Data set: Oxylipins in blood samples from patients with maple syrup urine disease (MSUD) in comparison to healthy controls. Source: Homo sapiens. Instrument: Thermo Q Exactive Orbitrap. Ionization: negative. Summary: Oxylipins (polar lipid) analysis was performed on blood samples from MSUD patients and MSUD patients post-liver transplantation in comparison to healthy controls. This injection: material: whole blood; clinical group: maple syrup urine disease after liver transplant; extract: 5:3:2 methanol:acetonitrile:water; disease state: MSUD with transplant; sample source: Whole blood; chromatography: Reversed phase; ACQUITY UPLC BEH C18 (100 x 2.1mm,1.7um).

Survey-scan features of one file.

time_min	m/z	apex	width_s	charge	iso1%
5.21	548.336	7.9e4	10	-	-
5.21	542.339	7.3e4	3	1	35
5.22	381.232	1.8e5	3	1	24
5.22	620.356	1.5e5	4	1	27
5.22	692.451	1.4e5	3	1	40
5.22	526.251	8.3e4	4	2	58
5.23	413.248	1.4e5	3	1	29
5.23	507.369	1.0e5	10	-	-
5.23	515.374	8.6e4	4	1	37
5.23	283.228	8.2e4	4	-	-
5.23	597.305	4.7e5	4	-	-
5.23	451.344	1.6e5	11	-	-
5.23	417.301	1.4e5	5	1	27
5.23	532.305	1.3e5	3	1	28
5.23	648.352	1.3e5	5	1	34
5.23	405.301	6.8e4	7	-	-
5.24	449.328	3.0e5	5	1	32
5.25	618.378	2.2e5	5	1	35
5.25	735.530	1.4e5	3	1	39
5.25	580.362	1.4e5	4	1	30
5.25	556.305	1.9e5	3	-	-
5.25	548.300	1.7e5	3	1	25
5.25	281.212	1.5e5	4	-	-
5.25	536.336	8.3e4	4	-	-
5.25	678.399	7.3e4	5	-	-
5.26	509.289	3.3e5	3	-	-
5.26	692.415	1.7e5	3	1	33
5.26	417.211	1.5e5	10	1	28
5.26	425.258	9.5e4	3	-	-
5.26	551.299	8.9e4	4	-	-
5.26	722.426	8.8e4	5	-	-
5.26	384.258	3.1e5	4	1	26
5.26	560.336	1.9e5	9	1	32
5.26	239.059	1.4e5	4	-	-
5.26	732.446	1.1e5	4	1	42
5.26	493.300	9.9e4	3	-	-
5.26	223.028	7.9e4	4	-	-
5.27	530.287	2.4e5	4	1	27
5.27	720.446	2.3e5	4	1	39
5.27	752.399	1.4e5	5	1	36
5.28	722.462	2.3e5	4	1	38
5.28	482.289	1.7e5	3	1	24
5.28	485.385	1.5e5	3	1	25
5.28	482.325	1.3e5	3	1	23
5.28	477.225	1.1e5	3	-	-
5.28	557.309	1.0e5	5	-	-
5.28	152.995	8.8e4	4	-	-
5.28	762.384	8.4e4	5	1	41
5.28	724.369	7.0e4	7	-	-
5.28	652.420	6.9e4	8	-	-
5.28	507.273	4.2e5	4	1	25
5.28	297.244	3.7e5	4	1	18
5.28	489.359	2.7e5	4	1	30
5.28	393.302	2.1e5	5	1	26
5.28	253.217	7.1e4	3	-	-
5.29	520.304	3.1e5	4	1	28
5.29	632.394	2.6e5	8	1	37
5.29	508.305	1.2e5	3	1	26
5.30	299.259	1.0e5	3	-	-
5.30	666.436	7.2e4	6	1	48
5.30	738.383	1.1e5	10	1	34
5.31	510.284	5.3e5	3	1	25
5.31	492.310	7.7e4	4	-	-
5.31	381.338	7.4e4	4	-	-
5.32	558.333	2.1e5	3	1	29
5.32	508.341	1.8e5	3	1	28
5.32	636.350	2.5e5	4	1	36
5.32	565.315	1.7e5	4	1	31
5.33	650.368	2.3e5	4	1	34
5.33	462.270	2.2e5	4	1	28
5.33	530.325	1.7e5	3	1	30
5.34	736.369	1.8e5	4	1	31
5.34	636.389	5.8e5	2	1	33
5.34	585.305	2.2e5	3	1	27
5.34	513.417	8.6e4	2	-	-
5.34	725.389	8.4e4	3	1	47
5.34	706.358	6.9e4	6	-	-
5.35	391.286	3.5e5	3	-	-
5.35	485.268	1.8e5	3	1	28
5.35	622.373	1.8e5	3	1	29
5.35	598.792	1.6e5	8	2	44
5.35	774.529	1.1e5	4	1	53
5.35	790.416	8.8e4	7	1	35
5.35	644.394	7.4e4	11	1	45
5.35	732.374	7.1e4	9	-	-
5.36	610.373	3.7e5	3	1	33
5.36	782.368	2.2e5	3	1	39
5.36	750.384	1.9e5	11	1	35
5.36	441.279	1.7e5	7	1	27
5.36	390.680	1.7e5	3	2	41
5.37	724.404	1.0e5	3	-	-
5.38	696.373	3.0e5	4	1	34
5.38	598.291	2.5e5	7	-	-
5.38	588.368	2.2e5	5	1	34
5.38	431.317	1.5e5	5	1	32
5.38	564.368	1.1e5	4	1	35
5.38	620.358	8.9e4	5	1	34
5.38	536.303	8.4e4	4	-	-
5.38	682.358	1.1e5	4	1	33
5.38	597.283	1.1e5	11	-	-
5.38	778.415	1.0e5	11	1	40
5.40	590.383	5.0e5	3	1	34
5.40	464.281	4.9e5	3	1	28
5.40	790.524	3.6e5	9	1	45
5.40	680.342	3.2e5	3	1	36
5.40	535.305	3.1e5	3	-	-
5.40	708.373	2.6e5	3	1	35
5.40	507.315	1.8e5	3	1	30
5.40	488.315	1.3e5	3	1	29
5.40	404.696	1.3e5	3	2	42
5.40	668.342	1.0e5	3	-	-
5.40	597.784	9.6e4	6	-	-
5.40	746.389	8.6e4	11	1	41
5.40	746.462	8.5e4	5	-	-
5.40	652.383	8.3e4	7	-	-
5.40	772.404	8.0e4	3	-	-
5.40	678.399	7.0e4	5	-	-
5.41	666.399	6.0e5	5	1	44
5.41	579.331	5.1e5	2	1	33
5.41	335.244	2.4e5	3	1	20
5.41	443.317	2.0e5	7	1	26
5.41	530.325	1.8e5	2	1	25
5.41	540.368	1.1e5	2	-	-
5.41	676.383	1.1e5	5	1	48
5.41	452.315	1.0e5	3	-	-
5.41	369.301	9.8e4	3	-	-
5.41	664.420	8.4e4	3	-	-
5.41	760.405	7.7e4	8	-	-
5.41	360.193	7.4e4	2	-	-
5.42	676.347	1.2e5	4	1	30
5.42	553.411	9.2e4	3	-	-
5.42	646.409	7.3e4	4	1	39
5.43	283.264	2.0e5	4	1	20
5.43	351.221	8.8e4	4	-	-
5.43	678.363	3.4e5	4	1	32
5.43	769.378	1.5e5	4	1	47
5.43	313.239	1.4e5	4	-	-
5.43	575.358	1.2e5	3	1	55
5.43	285.244	1.0e5	3	-	-
5.43	750.416	9.7e4	4	1	47
5.43	385.253	8.6e4	6	-	-
5.43	142.092	7.8e4	3	-	-
5.43	748.476	7.3e4	6	-	-
5.43	682.339	6.8e4	2	-	-
5.43	640.291	6.8e4	3	-	-
5.44	650.332	1.6e5	3	1	39
5.44	620.328	1.4e5	4	1	31
5.44	602.383	9.5e4	4	-	-
5.45	704.338	1.0e5	4	1	31
5.45	372.258	9.1e4	3	-	-
5.45	511.401	5.3e5	5	1	36
5.45	722.389	3.9e5	4	1	39
5.45	678.436	2.3e5	3	1	41
5.45	513.417	1.5e5	3	1	31
5.45	733.515	1.3e5	5	1	47
5.45	466.294	7.0e4	4	-	-
5.46	433.333	2.2e5	4	1	26
5.46	665.350	7.9e4	4	-	-
5.46	616.398	7.8e4	3	-	-
5.47	299.259	1.8e5	3	-	-
5.47	725.346	1.7e5	4	1	41
5.47	506.326	1.2e5	3	-	-
5.47	718.431	8.7e4	4	-	-
5.47	544.343	8.4e4	3	-	-
5.47	353.216	7.1e4	6	-	-
5.48	522.320	5.9e5	3	1	30
5.48	594.378	3.5e5	3	1	33
5.48	546.282	2.8e5	3	1	30
5.48	720.374	2.5e5	4	1	33
5.48	784.477	2.4e5	10	-	-
5.48	622.373	2.3e5	3	1	36
5.48	517.390	2.2e5	4	1	41
5.48	437.268	2.2e5	3	1	30
5.48	419.317	1.9e5	6	1	27
5.48	342.247	1.9e5	5	1	20
5.48	704.379	1.6e5	6	1	35
5.48	753.381	1.5e5	6	1	38
5.48	589.284	1.5e5	12	2	70
5.48	453.359	1.5e5	8	1	33
5.48	204.940	1.4e5	122	-	-
5.48	152.995	1.3e5	4	-	-
5.48	490.294	1.3e5	3	-	-
5.48	690.399	1.2e5	4	1	34
5.48	409.296	1.2e5	3	-	-
5.48	748.404	1.1e5	5	1	57
5.48	620.358	1.1e5	3	-	-
5.48	716.379	1.1e5	3	1	48
5.48	660.389	9.7e4	6	-	-
5.48	177.859	9.6e4	12	-	-
5.48	670.356	9.1e4	5	-	-
5.48	556.341	6.9e4	2	-	-
5.48	180.859	1.2e5	12	-	-
5.48	139.006	1.2e5	106	-	-
5.49	634.373	5.2e5	3	1	34
5.49	549.320	2.7e5	3	1	33
5.49	493.300	2.2e5	3	1	25
5.49	710.389	1.9e5	3	1	36
5.49	710.461	1.5e5	3	1	42
5.49	762.493	1.3e5	16	1	40
5.49	660.313	1.0e5	3	-	-
5.49	178.858	8.1e4	13	-	-
5.49	652.347	4.0e5	4	1	31
5.49	485.385	1.6e5	3	1	35
5.49	785.484	1.0e5	9	-	-
5.49	596.357	8.7e4	6	-	-
5.49	533.312	7.0e4	3	-	-
5.50	321.211	3.0e5	4	1	18
5.50	504.310	1.3e5	4	1	24
5.50	503.758	9.7e4	9	-	-
5.51	361.260	2.2e5	3	1	21
5.51	452.315	1.0e5	3	-	-
5.52	548.297	4.0e5	3	1	27
5.52	610.336	2.4e5	3	1	34
5.52	641.332	1.6e5	4	1	45
5.52	736.404	1.1e5	8	-	-
5.52	636.388	1.0e5	7	1	39
5.52	596.321	9.4e4	3	-	-
5.52	708.408	8.8e4	6	1	32
5.53	694.430	2.7e5	6	1	40
5.53	565.447	1.0e5	4	1	43
5.53	592.362	8.5e4	6	-	-
5.53	548.335	1.6e5	3	1	36
5.53	395.317	8.2e4	7	-	-
5.54	638.403	9.2e4	6	-	-
5.55	706.394	3.6e5	4	1	36
5.55	734.389	3.8e5	4	1	37
5.55	393.241	3.2e5	3	1	18
5.55	634.337	3.2e5	3	1	40
5.55	638.367	2.5e5	2	1	34
5.55	267.233	2.1e5	3	1	16
5.55	692.378	2.1e5	5	1	44
5.55	656.341	1.6e5	12	1	32
5.55	513.416	1.4e5	3	1	40
5.55	152.994	1.4e5	2	-	-
5.55	662.404	1.4e5	3	1	35
5.55	461.328	1.3e5	12	1	31
5.55	744.481	1.2e5	6	-	-
5.55	489.277	9.6e4	3	-	-
5.55	685.356	9.0e4	2	-	-
5.55	682.358	7.9e4	7	-	-
5.55	627.335	7.6e4	4	-	-
5.55	174.860	7.5e4	13	-	-
5.55	592.326	7.1e4	4	-	-
5.55	575.336	7.0e4	3	-	-
5.56	506.325	5.0e5	3	1	26
5.57	546.281	5.8e5	4	1	25
5.57	445.296	3.7e5	3	1	28
5.57	134.893	3.6e5	13	-	-
5.57	668.377	3.3e5	5	1	29
5.57	626.330	2.4e5	4	-	-
5.57	604.363	1.6e5	8	-	-
5.57	777.457	1.4e5	7	1	42
5.57	781.414	1.2e5	3	-	-
5.57	423.253	1.2e5	3	-	-
5.57	660.354	1.1e5	3	-	-
5.57	528.308	1.1e5	4	-	-
5.57	371.221	8.1e4	3	-	-
5.57	741.383	7.0e4	3	-	-
5.57	395.257	4.9e5	3	1	21
5.57	152.995	4.0e5	3	-	-
5.57	411.275	3.9e5	3	-	-
5.57	136.890	1.2e5	13	-	-
5.57	349.239	6.8e4	3	-	-
5.58	648.352	6.2e5	3	1	30
5.58	573.452	4.1e5	3	1	43
5.58	708.446	3.9e5	4	1	40
5.58	131.076	2.9e5	3	-	-
5.58	507.313	1.6e5	3	1	36
5.58	683.342	1.2e5	3	1	30
5.58	131.326	7.5e4	3	-	-
5.59	112.984	3.3e5	6	-	-
5.59	761.545	2.5e5	4	1	42
5.59	582.293	2.0e5	8	1	33
5.59	491.375	1.8e5	18	-	-
5.59	650.403	1.5e5	3	1	51
5.59	399.328	8.2e4	3	-	-
5.59	577.350	7.9e4	4	-	-
5.60	479.338	2.0e5	3	1	31
5.60	757.413	2.0e5	4	1	37
5.60	715.367	1.6e5	4	-	-
5.60	419.256	7.8e4	4	-	-
5.60	563.335	5.0e5	3	1	35
5.60	538.315	4.4e5	3	1	24
5.60	734.425	1.6e5	5	1	29
5.60	718.394	9.3e4	7	1	40
5.61	747.530	4.3e5	3	1	43
5.61	591.463	2.0e5	13	1	47
5.61	582.796	1.1e5	7	2	57
5.61	590.292	1.2e5	13	2	70
5.61	732.410	9.9e4	5	-	-
5.61	589.447	6.8e4	15	-	-
5.62	788.508	4.5e5	15	1	41
5.62	759.530	1.8e5	4	1	45
5.62	696.409	8.3e4	3	-	-
5.62	755.399	7.4e4	4	-	-
5.62	552.367	1.9e5	3	1	30
5.62	674.368	1.8e5	4	1	41
5.62	646.409	8.0e4	4	1	41
5.63	606.378	5.0e5	4	1	34
5.63	678.363	2.2e5	3	1	29
5.63	690.362	1.3e5	3	1	37
5.63	719.450	8.0e4	8	-	-
5.64	414.301	4.8e5	3	1	33
5.64	443.295	4.5e5	3	1	29
5.64	325.238	1.7e5	3	1	23
5.64	662.368	1.7e5	3	1	33
5.64	421.273	9.5e4	3	-	-
5.64	761.460	9.3e4	7	1	52
5.64	581.287	4.3e5	5	2	72
5.64	465.359	3.9e5	6	1	28
5.64	694.394	3.2e5	3	1	34
5.64	285.243	3.2e5	2	1	20
5.64	473.283	3.1e5	4	1	33
5.64	550.315	2.9e5	3	1	33
5.64	421.332	1.8e5	11	1	30
5.64	759.445	9.1e4	12	-	-
5.64	666.399	8.0e4	2	1	32
5.65	664.347	2.9e5	4	1	38
5.65	725.388	1.9e5	7	1	42
5.65	580.362	1.1e5	3	1	26
5.66	554.383	5.3e5	2	1	32
5.66	562.351	4.2e5	4	1	29
5.66	481.354	1.0e5	4	1	33
5.66	620.393	9.9e4	3	1	34
5.66	794.498	8.9e4	18	-	-
5.66	700.384	7.6e4	3	-	-
5.66	609.473	7.6e4	12	1	39
5.66	704.379	7.2e4	4	1	32
5.66	710.425	2.5e5	3	1	37
5.66	399.269	1.2e5	3	1	21
5.66	513.416	1.0e5	2	1	35
5.66	762.420	8.1e4	3	1	38
5.67	506.325	1.1e5	2	1	29
5.68	299.259	3.7e5	3	1	19
5.68	349.260	1.1e5	2	-	-
5.68	283.228	4.2e5	3	1	17
5.68	721.466	4.0e5	4	-	-
5.68	678.399	2.9e5	7	1	35
5.68	676.383	2.1e5	3	1	29
5.68	479.338	1.4e5	2	1	30
5.68	390.268	1.0e5	3	1	31
5.68	409.332	9.4e4	5	1	26
5.68	388.269	7.3e4	2	-	-
5.68	439.379	6.7e4	2	-	-
5.69	634.409	9.8e4	4	1	36
5.69	551.299	9.0e4	3	-	-
5.69	356.263	7.5e4	4	-	-
5.71	567.463	5.3e5	4	1	39
5.71	466.331	5.0e5	2	1	25
5.71	329.249	4.4e5	2	1	23
5.71	267.233	4.2e5	2	1	17
5.71	590.383	3.4e5	3	1	32
5.71	664.383	3.1e5	2	1	35
5.71	493.390	3.0e5	7	1	30
5.71	648.352	1.9e5	3	1	36
5.71	519.405	1.6e5	22	1	35
5.71	688.383	9.7e4	3	1	40
5.71	768.481	8.7e4	12	1	41
5.72	447.349	2.3e5	12	-	-
5.74	618.414	9.1e4	3	1	29
5.74	313.239	9.0e4	3	1	23
5.75	746.498	4.1e5	5	1	41
5.75	772.513	2.9e5	5	1	45
5.75	449.364	1.6e5	6	1	30
5.75	423.348	1.2e5	7	1	28
5.75	690.399	1.2e5	3	1	35
5.75	435.348	1.1e5	7	1	34
5.75	508.304	8.2e4	3	1	26
5.75	448.352	8.1e4	12	-	-
5.75	411.348	8.0e4	4	1	26
5.76	473.364	1.1e5	5	1	33
5.76	299.259	5.5e5	3	1	20
5.76	535.304	7.5e4	3	1	30
5.76	581.479	7.3e4	3	1	36
5.77	331.264	5.4e5	3	1	25
5.77	363.275	5.2e5	2	1	22
5.77	437.267	3.2e5	3	1	22
5.77	770.498	3.1e5	14	1	45
5.77	796.514	2.5e5	7	1	50
5.77	301.238	7.6e4	2	1	20
5.77	511.473	6.8e4	2	-	-
5.78	425.364	1.9e5	3	1	27
5.80	798.529	2.6e5	7	1	43
5.80	389.291	1.2e5	3	1	26
5.81	495.406	2.9e5	3	1	34
5.81	521.421	1.7e5	6	1	31
5.81	754.503	7.1e4	6	1	47
5.82	297.243	5.1e5	3	1	20
5.82	397.369	8.2e4	3	1	30
5.83	269.249	1.2e5	4	1	19
5.84	575.468	1.5e5	5	1	42
5.84	549.453	1.3e5	4	1	38
5.85	411.384	9.9e4	3	1	26
5.85	730.503	8.0e4	6	1	41
5.85	732.519	7.6e4	4	1	40
5.86	782.534	7.2e4	5	1	47
5.88	391.307	2.2e5	3	1	25
5.88	557.458	1.7e5	3	1	41
5.88	577.484	1.3e5	7	1	46
5.88	594.342	8.0e4	3	1	35
